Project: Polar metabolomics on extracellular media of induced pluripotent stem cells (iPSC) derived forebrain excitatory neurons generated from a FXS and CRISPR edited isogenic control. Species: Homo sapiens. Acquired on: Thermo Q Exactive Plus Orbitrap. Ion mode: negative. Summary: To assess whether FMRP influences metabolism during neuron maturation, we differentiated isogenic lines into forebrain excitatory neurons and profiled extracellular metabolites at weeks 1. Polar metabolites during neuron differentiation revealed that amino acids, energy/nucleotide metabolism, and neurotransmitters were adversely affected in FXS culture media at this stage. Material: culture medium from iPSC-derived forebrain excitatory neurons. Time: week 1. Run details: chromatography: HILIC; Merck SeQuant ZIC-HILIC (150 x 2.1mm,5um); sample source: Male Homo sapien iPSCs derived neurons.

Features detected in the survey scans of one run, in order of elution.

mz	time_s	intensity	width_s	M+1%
118.037	485	3.5e4	7	-
200.041	485	3.3e4	7	-
163.039	485	3.0e4	6	-
180.059	487	6.8e4	27	-
154.051	487	3.4e4	10	-
296.106	487	3.2e4	10	-
169.097	488	2.6e5	23	-
242.052	488	2.2e5	14	-
110.071	488	2.1e5	27	-
176.056	488	1.7e5	26	-
316.115	488	1.0e5	24	-
135.029	488	7.5e4	6	-
139.006	488	6.2e4	30	-
170.081	488	4.1e4	30	-
141.016	488	3.9e4	9	-
258.047	488	3.8e4	10	-
192.066	488	3.8e4	14	-
117.045	488	3.2e4	6	-
141.066	488	3.1e4	7	-
268.104	488	3.1e4	9	-
283.030	488	9.5e4	23	-
248.065	488	3.1e4	10	-
331.114	489	2.7e5	18	12
143.034	489	2.4e5	26	-
119.034	489	1.9e5	27	-
160.081	489	1.9e5	20	-
547.170	489	1.5e5	14	-
125.023	489	1.2e5	33	-
187.072	489	1.2e5	13	-
83.013	489	8.4e4	20	-
399.046	489	8.1e4	45	-
359.120	489	7.4e4	12	-
417.188	489	6.6e4	27	17
349.162	489	6.6e4	16	-
92.046	489	5.9e4	13	-
546.173	489	4.2e4	13	-
153.016	489	4.1e4	9	-
401.041	489	3.5e4	42	-
162.055	489	2.9e4	19	-
155.058	491	1.8e5	22	-
